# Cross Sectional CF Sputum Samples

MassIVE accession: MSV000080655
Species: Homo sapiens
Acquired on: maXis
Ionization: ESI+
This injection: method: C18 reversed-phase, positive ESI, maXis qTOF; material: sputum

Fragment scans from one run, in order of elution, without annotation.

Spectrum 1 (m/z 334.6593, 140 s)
strong (>30%): 110.036 149.031
medium (5-30%): 84.042 86.060 97.984 104.998 106.014 120.045 130.022 130.054 146.034 150.037 155.062 165.050 167.015 180.129 185.077 188.089 190.055 195.068 197.087 198.143 211.113 215.124 217.059 221.076 235.035 235.102 261.079 262.056 263.103 267.065 272.154 273.201 315.034 320.125

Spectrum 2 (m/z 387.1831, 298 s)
strong (>30%): 174.991
medium (5-30%): 67.942 91.020 98.947 117.043 121.067 128.030 130.059 147.088 161.109 167.085 175.997 193.002 199.014 227.026 227.057 231.057 232.070 234.049 241.041 257.040 268.161 273.070 274.962 275.053 284.864 294.153 303.261 314.103 331.118 332.108 346.281 379.740
weak (<5%): 147.052 264.023 276.041

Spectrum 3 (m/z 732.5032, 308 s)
strong (>30%): 184.049 316.309
medium (5-30%): 70.077 99.048 103.042 106.049 120.052 129.071 137.102 143.083 185.049 196.972 205.113 214.243 241.109 242.776 249.152 265.100 267.137 301.278 307.151 317.313 318.291 320.282 339.273 345.154 359.267 377.215 391.236 435.241 437.184 438.182 512.286 561.043 571.256 632.297

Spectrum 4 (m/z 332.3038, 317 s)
strong (>30%): 104.999 149.032
medium (5-30%): 77.000 105.036 106.000 109.066 116.023 118.050 121.074 122.054 130.025 162.919 167.062 182.063 190.941 191.046 223.046 224.804 225.028 227.032 251.871 260.068 266.267 276.934 300.047 314.237 314.300
weak (<5%): 149.172

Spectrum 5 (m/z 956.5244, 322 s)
strong (>30%): 542.315 543.321
medium (5-30%): 104.070 138.107 187.122 200.118 229.141 243.030 283.004 299.239 300.287 302.292 311.132 340.174 381.179 432.305 437.184 447.246 453.003 459.185 465.245 476.265 482.372 482.721 483.238 484.245 498.258 505.248 506.282 509.297 521.338 544.315 575.076 612.355 618.272 685.372

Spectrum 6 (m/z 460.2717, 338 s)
strong (>30%): 176.965 417.227 418.230
medium (5-30%): 96.057 97.059 98.947 99.008 110.998 119.052 120.934 122.078 129.026 135.051 145.972 156.111 162.120 171.094 184.045 194.979 198.977 226.004 270.909 291.261 336.349 337.256 354.312 369.230 399.207 400.212 403.352 404.282 418.048 421.861 421.984 427.342 440.240

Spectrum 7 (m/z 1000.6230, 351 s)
strong (>30%): 490.322
medium (5-30%): 336.313 339.278 340.287 472.314 491.325 492.330 494.350 508.371
weak (<5%): 254.287 313.259 315.279 318.304 318.337 345.316 449.254 454.906 486.279 487.296 493.339 504.300 506.353 509.374 510.349 512.301 513.300 517.310 518.310 522.341 533.282 536.355 537.447 548.365 549.372 555.270 570.362

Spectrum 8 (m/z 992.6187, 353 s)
strong (>30%): 341.292 464.305
medium (5-30%): 86.058 101.037 109.071 217.100 222.070 260.039 261.120 313.255 314.773 339.278 342.292 342.339 344.301 348.196 376.987 447.276 453.290 457.152 465.302 466.353 467.259 482.312 483.317 484.318 493.298 496.360 504.296 509.369 510.354 510.429 511.341 533.271 533.312 696.466

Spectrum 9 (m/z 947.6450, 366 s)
strong (>30%): 341.291 466.323 467.326 482.315 483.321 488.304
medium (5-30%): 95.050 111.082 198.033 216.047 294.298 312.302 313.311 314.315 342.295 343.300 353.155 363.280 421.259 445.246 445.275 445.760 448.314 449.312 453.334 464.311 465.315 467.388 468.329 484.317 485.353 489.300 490.325 498.281 524.369 945.579

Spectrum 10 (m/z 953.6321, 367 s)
strong (>30%): 488.304
medium (5-30%): 145.971 344.128 427.239 445.263 446.265 466.326 467.328 482.323 489.312 490.313 546.351 572.364 573.369
weak (<5%): 112.088 176.967 215.116 253.005 264.230 339.277 342.302 384.688 400.972 445.318 465.212 466.757 468.330 482.176 486.288 488.219 488.361 488.404 491.903 513.302 515.300 524.363

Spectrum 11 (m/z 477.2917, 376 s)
strong (>30%): 308.317
medium (5-30%): 79.015 82.934 84.042 98.959 118.049 136.965 143.013 145.058 149.044 153.095 154.981 156.042 184.116 194.122 197.000 201.146 233.131 254.056 258.189 277.166 284.314 307.169 307.723 307.831 308.145 308.364 309.322 326.326 336.281 339.288 406.301 415.274 445.378 474.254 474.351

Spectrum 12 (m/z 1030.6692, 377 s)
strong (>30%): 341.292 342.295 518.354
medium (5-30%): 104.070 154.983 172.997 247.039 304.291 343.296 364.345 421.268 477.288 478.290 479.293 495.304 496.304 497.306 513.308 514.315 515.309 519.360 520.359 535.285 536.399
weak (<5%): 141.998 147.890 155.008 306.270 310.841 341.352 342.003 457.993 463.716 511.382 519.469 560.360

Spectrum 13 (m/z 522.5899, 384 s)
strong (>30%): 522.591
medium (5-30%): 86.061 133.058 184.051 199.112 250.236 270.304 326.270 341.287 388.232
weak (<5%): 65.045 104.073 105.075 120.050 124.904 124.969 130.059 222.983 223.072 232.206 267.266 270.258 271.308 291.217 293.164 314.272 350.362 366.357 380.313 396.660 404.323 474.571 480.384 481.224 508.669 518.318

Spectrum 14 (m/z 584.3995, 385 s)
strong (>30%): 525.327
medium (5-30%): 87.064 100.989 104.073 120.995 133.055 146.954 166.025 172.996 173.084 177.083 184.045 197.106 249.139 252.257 269.076 275.127 320.132 341.298 365.089 397.349 427.251 454.049 472.952 481.287 501.370 502.371 524.323 526.327 527.328 527.373 528.310 532.067 570.400 582.362 584.394

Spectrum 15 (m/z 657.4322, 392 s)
strong (>30%): 267.107 323.171 471.229 527.295
medium (5-30%): 149.032 163.086 164.089 184.047 205.102 219.152 225.056 243.067 259.151 268.107 309.242 324.175 349.201 350.204 353.255 379.233 387.183 388.181 415.163 416.165 420.793 433.175 434.183 472.236 475.364 489.235 490.244 528.293 599.366 600.361 639.316 639.421

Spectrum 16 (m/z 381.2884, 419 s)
strong (>30%): 109.065 125.064 137.872 150.043 190.239 270.292 296.138 338.313 381.288
medium (5-30%): 102.124 107.051 130.132 144.831 179.119 184.041 195.079 221.866 223.097 241.255 242.263 243.272 256.098 263.171 296.268 297.837 311.189 313.311 321.136 321.318 335.265 362.338 365.314 379.199 379.288

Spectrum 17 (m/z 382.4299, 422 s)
strong (>30%): 382.429
medium (5-30%): 109.065 130.132 139.102 254.091 270.298 338.318
weak (<5%): 119.022 137.027 163.043 167.082 194.092 200.138 209.171 214.105 240.258 243.266 246.093 250.142 252.256 263.193 271.305 296.305 323.316 324.314 325.135 327.296 337.160 343.243 380.163 380.225 380.376

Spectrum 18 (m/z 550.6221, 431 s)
strong (>30%): 550.620
medium (5-30%): 95.044 107.018 125.027 149.109 177.086 179.082 206.094 209.090 214.233 216.080 248.109 252.106 253.112 256.251 264.136 270.296 283.279 295.276 298.329 299.049 299.324 300.064 307.094 348.350 363.159 364.152 413.279 418.822 437.211 464.526 484.130 498.281 530.346 548.448 548.599

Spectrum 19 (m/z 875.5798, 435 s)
strong (>30%): 184.053 872.623 875.580
medium (5-30%): 131.002 149.136 185.054 199.194 213.137 214.234 217.084 233.169 259.100 262.240 280.253 316.100 323.100 324.108 342.124 364.156 374.310 379.152 380.149 397.172 402.176 406.204 452.264 534.497 564.311 703.484 749.493 805.756 808.573 812.571 871.620 873.551 873.622

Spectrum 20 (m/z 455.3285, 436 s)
strong (>30%): 246.084
medium (5-30%): 94.002 171.037 194.056 198.067 200.175 228.218 229.072 245.072 247.089 452.476 453.479 453.510
weak (<5%): 103.020 113.061 125.042 146.035 150.036 156.154 168.051 169.049 173.053 181.059 182.069 196.061 202.040 210.089 211.085 230.070 231.241 247.184 262.095 285.076 296.315 312.352 391.680

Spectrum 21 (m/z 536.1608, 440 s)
strong (>30%): 167.030 299.048
medium (5-30%): 104.073 149.017 167.062 168.031 184.048 221.067 223.041 236.222 237.222 239.076 262.239 266.983 270.300 281.035 282.035 282.270 285.003 294.815 300.048 301.047 322.336 323.321 326.951 341.003 344.961 346.964 359.018 360.015 380.323 415.029 417.023 436.406 495.291 520.573

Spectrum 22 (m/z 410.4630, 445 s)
strong (>30%): 410.464
medium (5-30%): 80.020 109.066 121.033 193.207 282.260 397.739
weak (<5%): 95.048 112.025 159.130 183.092 186.167 186.197 195.082 198.995 214.234 215.218 220.075 231.172 242.235 242.266 245.105 264.101 268.224 270.297 271.309 278.883 301.116 309.260 310.198 310.334 340.391 352.868 357.179 364.096 405.712

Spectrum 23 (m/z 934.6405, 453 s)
strong (>30%): 415.169 471.228 527.296 528.297 581.237 637.293 639.417 693.366 694.363 731.412 749.429
medium (5-30%): 195.143 205.096 259.152 260.155 286.976 291.208 416.169 472.234 530.310 563.229 582.233 582.314 583.357 605.382 619.287 620.283 638.299 639.302 675.351 731.475 750.437 794.602 805.493 930.642 934.627

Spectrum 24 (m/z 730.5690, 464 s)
strong (>30%): 184.049
medium (5-30%): 86.058 185.054 337.264 338.267 339.278 340.280 341.282 367.304 392.290 730.564
weak (<5%): 110.039 123.087 134.065 137.825 138.023 165.974 173.059 177.179 247.217 264.259 265.237 266.238 291.296 294.299 363.277 414.221 450.208 464.312 466.325 470.092 520.826 574.468 587.523 590.562 592.494

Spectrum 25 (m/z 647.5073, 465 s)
strong (>30%): 184.051
medium (5-30%): 86.060 95.048 110.039 124.972 149.032 149.100 167.087 184.088 185.059 186.172 202.103 204.117 219.925 226.136 231.108 248.880 277.289 300.147 307.922 328.903 332.979 337.103 366.177 373.864 389.033 397.315 404.264 423.878 455.161 465.242 466.229 560.277 562.311 581.340 592.361
